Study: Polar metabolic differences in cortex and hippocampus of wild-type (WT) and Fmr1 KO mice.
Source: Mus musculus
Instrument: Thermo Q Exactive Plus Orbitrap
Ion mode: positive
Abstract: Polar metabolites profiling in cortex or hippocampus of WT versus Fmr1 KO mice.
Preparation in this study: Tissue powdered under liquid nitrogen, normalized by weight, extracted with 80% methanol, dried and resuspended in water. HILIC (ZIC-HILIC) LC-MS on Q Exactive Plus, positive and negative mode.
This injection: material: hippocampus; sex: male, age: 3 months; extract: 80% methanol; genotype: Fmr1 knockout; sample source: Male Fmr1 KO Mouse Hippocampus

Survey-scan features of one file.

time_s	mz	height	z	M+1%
605	702.493	8.9e5	-	-
605	176.038	4.6e5	-	-
605	191.066	4.5e5	-	-
605	908.871	4.4e5	-	-
605	74.061	3.7e5	-	-
605	78.881	2.1e5	-	-
605	127.016	2.0e5	-	-
606	772.593	7.6e5	-	-
606	702.538	7.2e5	-	-
606	828.589	6.8e5	-	-
606	791.084	6.3e5	-	-
606	772.939	4.7e5	-	-
606	791.227	4.7e5	-	-
606	244.066	4.2e5	-	-
606	446.117	3.7e5	-	-
606	922.764	3.5e5	-	-
606	790.241	3.1e5	-	-
606	78.897	2.5e5	-	-
606	482.198	2.5e5	-	-
606	122.081	2.3e5	-	-
606	747.478	2.2e5	-	-
606	772.991	1.7e5	-	-
608	584.088	8.7e5	-	-
608	735.800	8.5e5	3	81
608	790.799	8.2e5	-	-
608	265.111	8.1e5	-	-
608	790.942	7.0e5	-	-
608	772.891	6.2e5	-	-
608	152.070	4.5e5	-	-
608	735.705	4.0e5	-	-
608	654.060	3.9e5	-	-
608	705.939	3.2e5	-	-
608	122.071	3.1e5	-	-
608	274.014	2.8e5	-	-
608	993.704	2.0e5	-	-
609	621.819	6.8e5	-	-
609	702.766	6.3e5	-	-
609	922.430	4.3e5	-	-
611	827.754	5.3e5	-	-
611	710.792	3.5e5	-	-
611	159.113	2.5e5	-	-
612	213.098	6.4e5	-	-
612	214.091	3.9e5	-	-
612	878.931	3.4e5	-	-
612	736.229	3.4e5	-	-
612	930.121	2.4e5	-	-
612	104.115	2.3e5	-	-
613	702.582	6.0e5	-	-
613	753.374	3.9e5	-	-
613	772.489	3.8e5	-	-
613	407.152	3.2e5	-	-
613	538.082	3.1e5	-	-
613	452.151	3.0e5	-	-
615	772.541	5.1e5	-	-
615	612.181	1.6e5	-	-
616	744.082	4.9e5	-	-
616	205.118	3.5e5	-	-
616	346.125	3.5e5	-	-
616	153.054	2.5e5	-	-
618	668.155	8.3e5	1	27
618	427.095	6.2e5	-	-
618	537.099	5.0e5	-	-
618	735.753	4.1e5	-	-
618	386.047	3.9e5	-	-
618	135.030	3.7e5	-	-
618	442.042	2.2e5	-	-
618	592.808	1.9e5	-	-
619	343.053	9.4e5	1	18
619	702.629	5.7e5	-	-
619	813.467	4.0e5	-	-
619	130.086	2.7e5	-	-
619	375.114	2.0e5	-	-
619	157.061	1.3e5	-	-
621	727.123	1.1e6	1	28
621	408.161	4.7e5	-	-
621	772.589	3.2e5	-	-
621	484.276	2.6e5	-	-
621	85.048	2.4e5	-	-
621	195.076	2.2e5	-	-
621	223.071	1.8e5	-	-
621	102.092	1.7e5	-	-
621	84.081	1.6e5	-	-
621	606.132	1.6e5	-	-
621	747.589	1.6e5	-	-
621	225.016	1.5e5	-	-
622	241.082	9.3e5	-	-
622	245.077	3.6e5	-	-
622	672.732	3.5e5	-	-
622	753.518	2.8e5	-	-
622	592.934	2.3e5	-	-
623	136.039	4.1e5	-	-
623	127.039	3.4e5	-	-
623	145.097	3.0e5	-	-
623	609.188	2.9e5	-	-
623	624.094	2.3e5	-	-
623	813.145	2.0e5	-	-
623	149.057	1.4e5	-	-
623	76.274	1.4e5	-	-
623	207.005	1.3e5	-	-
623	114.111	1.2e5	-	-
625	140.995	6.5e5	-	-
625	378.186	2.8e5	-	-
625	622.069	1.5e5	-	-
626	278.063	3.7e5	-	-
626	128.071	2.6e5	-	-
626	673.032	2.1e5	-	-
626	581.193	1.9e5	-	-
626	320.109	1.8e5	-	-
628	187.000	1.1e6	-	-
628	404.025	3.1e5	-	-
628	284.053	3.0e5	-	-
628	206.152	2.6e5	-	-
628	417.161	1.2e5	-	-
629	735.897	4.8e5	-	-
629	813.254	2.6e5	-	-
629	124.059	2.4e5	-	-
629	283.019	2.4e5	-	-
629	109.029	1.9e5	-	-
630	746.098	3.7e5	-	-
632	262.140	3.4e5	-	-
632	306.094	2.8e5	-	-
632	119.090	2.4e5	-	-
632	322.089	2.2e5	-	-
632	747.368	1.4e5	-	-
632	239.148	1.3e5	-	-
632	70.066	1.2e5	-	-
633	111.092	5.4e5	-	-
633	291.082	4.7e5	-	-
633	262.040	4.3e5	1	30
633	262.092	1.8e5	-	-
633	89.079	1.5e5	-	-
633	103.956	1.3e5	-	-
633	107.049	1.2e5	-	-
633	237.164	1.1e5	-	-
635	134.118	2.7e5	-	-
635	290.146	2.6e5	-	-
635	784.416	2.4e5	-	-
635	352.135	2.3e5	-	-
635	772.641	2.0e5	-	-
635	336.140	2.0e5	-	-
636	667.083	3.6e5	-	-
636	162.112	1.6e5	-	-
636	759.378	1.3e5	-	-
636	150.027	8.8e4	-	-
638	772.891	2.4e5	-	-
638	185.111	2.3e5	-	-
638	377.001	1.3e5	-	-
638	176.962	1.1e5	-	-
638	141.139	9.1e4	-	-
639	276.196	2.0e5	-	-
639	828.757	1.7e5	-	-
639	257.042	1.3e5	-	-
639	615.049	1.0e5	-	-
641	301.152	4.6e5	-	-
641	195.123	2.1e5	-	-
641	340.081	1.7e5	-	-
641	884.582	1.2e5	-	-
641	113.000	1.1e5	-	-
642	96.081	1.9e5	-	-
642	747.702	1.4e5	-	-
642	194.085	1.4e5	-	-
643	131.086	5.8e5	-	-
643	569.081	2.1e5	-	-
643	310.096	1.8e5	-	-
645	669.079	2.7e5	-	-
645	194.118	2.5e5	-	-
645	202.180	1.4e5	-	-
645	611.849	1.3e5	-	-
645	671.074	1.3e5	-	-
645	190.107	1.1e5	-	-
645	751.385	8.9e4	-	-
646	157.079	5.9e5	-	-
646	635.142	3.7e5	1	29
646	735.802	2.8e5	-	-
646	355.074	2.0e5	-	-
646	672.079	1.9e5	-	-
646	706.079	1.6e5	-	-
646	846.726	1.6e5	-	-
646	290.098	1.5e5	-	-
646	881.964	1.3e5	-	-
646	225.131	1.3e5	-	-
648	657.149	2.5e5	-	-
648	163.112	1.7e5	-	-
648	813.413	1.7e5	-	-
648	331.113	1.7e5	-	-
648	75.100	1.6e5	-	-
648	76.076	1.4e5	-	-
648	233.059	1.4e5	-	-
649	484.116	6.6e5	1	19
649	772.741	3.8e5	-	-
649	790.609	1.5e5	-	-
649	228.232	1.2e5	-	-
649	146.165	1.0e5	-	-
651	168.990	3.4e5	-	-
651	790.345	1.9e5	-	-
651	130.032	1.4e5	-	-
651	298.570	1.3e5	-	-
651	275.567	1.1e5	-	-
652	238.038	9.4e5	-	-
652	259.092	2.6e5	-	-
652	248.076	2.2e5	-	-
652	741.200	1.8e5	-	-
652	200.201	1.1e5	-	-
652	672.631	1.1e5	-	-
653	375.223	9.8e5	1	16
653	150.979	2.1e5	-	-
653	689.123	2.0e5	-	-
653	911.859	1.3e5	-	-
655	298.187	8.5e5	1	16
655	747.479	1.7e5	-	-
655	171.185	1.3e5	-	-
658	702.675	1.6e5	-	-
658	207.005	1.6e5	-	-
658	882.463	1.6e5	-	-
658	277.032	1.2e5	-	-
658	320.109	1.1e5	-	-
658	284.197	8.4e4	-	-
659	259.021	4.5e5	-	-
659	416.373	2.4e5	-	-
659	590.089	2.0e5	-	-
659	735.848	1.7e5	-	-
659	259.190	1.5e5	-	-
659	304.079	1.4e5	-	-
661	249.072	1.1e6	1	11
661	266.966	8.3e5	-	-
661	484.976	1.0e5	-	-
662	164.128	5.1e5	-	-
662	127.039	4.3e5	-	-
662	887.053	2.1e5	-	-
662	987.288	1.8e5	-	-
664	152.057	1.1e6	-	-
664	103.087	4.0e5	-	-
664	243.026	3.8e5	-	-
664	507.027	1.6e5	-	-
664	125.038	1.1e5	-	-
664	200.184	9.3e4	-	-
665	225.016	3.5e5	-	-
665	990.113	2.2e5	-	-
665	840.596	2.1e5	-	-
665	784.026	1.5e5	-	-
665	986.403	8.9e4	-	-
666	989.994	2.8e5	-	-
666	986.466	1.3e5	-	-
668	338.030	3.6e5	-	-
668	840.248	2.2e5	-	-
668	466.014	2.1e5	-	-
668	885.157	1.8e5	-	-
668	991.232	1.8e5	-	-
668	884.056	1.5e5	-	-
668	983.232	1.5e5	-	-
668	882.210	1.4e5	-	-
669	987.525	5.5e5	-	-
669	885.052	2.9e5	-	-
669	210.061	2.1e5	-	-
669	990.523	1.8e5	-	-
669	931.048	1.5e5	-	-
669	986.583	1.3e5	-	-
671	989.056	9.3e5	-	-
671	932.720	5.6e5	-	-
671	840.649	4.2e5	-	-
671	987.938	4.1e5	-	-
671	986.113	3.0e5	-	-
671	989.876	3.0e5	-	-
671	990.699	2.9e5	-	-
671	985.996	2.6e5	-	-
671	935.219	2.5e5	-	-
671	931.440	2.5e5	1	85
671	985.821	2.4e5	-	-
671	936.109	1.9e5	-	-
671	885.838	1.6e5	-	-
671	936.332	1.6e5	-	-
671	109.862	1.5e5	-	-
671	929.940	1.3e5	3	218
671	103.734	1.2e5	-	-
671	297.057	1.1e5	-	-
672	256.030	8.3e5	1	14
672	934.275	3.9e5	-	-
672	935.995	2.9e5	-	-
672	885.102	2.5e5	-	-
672	883.842	2.3e5	-	-
672	985.877	2.2e5	-	-
672	931.219	2.0e5	-	-
672	931.163	2.0e5	-	-
672	933.219	1.9e5	-	-
672	934.608	1.8e5	-	-
672	930.330	1.8e5	3	98
672	987.226	1.6e5	-	-
672	840.849	1.5e5	-	-
672	124.041	9.1e4	-	-
674	215.016	9.4e5	-	-
674	988.290	8.4e5	-	-
674	989.173	5.8e5	1	39
674	932.942	4.4e5	-	-
674	987.820	4.1e5	-	-
674	932.496	3.4e5	3	138
674	988.172	2.9e5	-	-
674	990.758	2.8e5	-	-
674	934.331	2.7e5	-	-
674	885.786	2.5e5	-	-
674	886.682	2.5e5	-	-
674	985.055	2.1e5	-	-
674	930.441	2.0e5	2	66
674	991.291	1.9e5	-	-
674	109.836	1.7e5	-	-
674	994.523	1.7e5	-	-
674	984.992	1.7e5	-	-
674	886.575	1.6e5	-	-
674	986.760	1.3e5	-	-
674	103.740	1.2e5	-	-
675	884.894	8.7e5	-	-
675	989.115	6.2e5	-	-
675	987.702	5.5e5	-	-
675	987.467	4.6e5	-	-
675	883.735	3.9e5	-	-
675	627.201	3.2e5	-	-
675	97.992	2.9e5	-	-
675	987.996	2.9e5	-	-
675	840.751	2.8e5	-	-
675	931.273	2.2e5	-	-
675	109.849	2.0e5	-	-
675	994.409	1.8e5	-	-
675	931.389	1.7e5	-	-
675	109.869	1.5e5	-	-
675	360.069	1.5e5	-	-
675	936.219	1.4e5	-	-
675	886.945	1.3e5	-	-
676	934.109	1.1e6	1	48
676	987.761	6.6e5	-	-
676	932.664	4.5e5	-	-
676	233.149	4.0e5	-	-
676	840.299	3.7e5	-	-
676	934.940	3.1e5	-	-
676	933.329	2.7e5	-	-
676	800.428	2.6e5	-	-
676	932.105	2.3e5	3	89
676	935.828	2.2e5	-	-
676	986.290	2.2e5	-	-
676	984.463	2.1e5	-	-
676	984.354	2.0e5	-	-
676	884.313	1.8e5	-	-
676	929.774	1.8e5	1	90
676	103.759	1.5e5	-	-
676	109.829	1.4e5	-	-
676	371.014	1.1e5	-	-
678	130.086	5.9e5	-	-
678	987.643	5.4e5	-	-
678	434.985	5.3e5	-	-
678	840.549	5.1e5	-	-
678	840.600	4.9e5	-	-
678	987.879	4.2e5	-	-
678	986.056	3.2e5	1	43
678	84.081	3.2e5	-	-
678	991.054	2.8e5	-	-
678	800.571	2.7e5	-	-
678	800.618	2.6e5	-	-
678	989.761	2.5e5	-	-
678	930.496	2.4e5	-	-
678	987.409	2.2e5	-	-
678	990.875	2.2e5	-	-
678	931.551	2.2e5	-	-
678	984.170	2.1e5	1	98
678	935.774	2.1e5	-	-
678	985.112	2.1e5	-	-
678	103.753	1.6e5	-	-
678	994.347	1.6e5	-	-
678	103.765	1.4e5	-	-
678	887.106	1.4e5	-	-
678	319.197	1.4e5	-	-
678	934.387	1.3e5	-	-
678	109.875	1.0e5	-	-
679	884.472	8.5e5	-	-
679	353.003	5.9e5	-	-
679	840.349	5.8e5	-	-
679	884.999	5.6e5	-	-
679	884.947	5.4e5	-	-
679	840.449	5.0e5	-	-
679	883.892	3.2e5	-	-
679	800.524	2.9e5	-	-
679	936.051	2.8e5	-	-
679	934.829	2.5e5	3	114
679	934.886	2.5e5	-	-
679	989.290	2.0e5	-	-
679	989.583	1.9e5	1	51
679	939.220	1.3e5	-	-
679	984.110	1.1e5	-	-
679	144.138	1.1e5	-	-
681	987.583	6.1e5	-	-
681	932.886	4.5e5	2	79
681	640.045	4.1e5	-	-
681	935.942	3.8e5	-	-
681	933.054	3.0e5	3	119
681	800.476	2.8e5	-	-
681	991.114	2.7e5	-	-
681	990.994	2.5e5	-	-
681	985.230	2.4e5	-	-
681	986.351	2.3e5	-	-
681	886.787	2.1e5	-	-
681	988.116	2.0e5	-	-
681	109.842	2.0e5	-	-
681	883.523	1.8e5	-	-
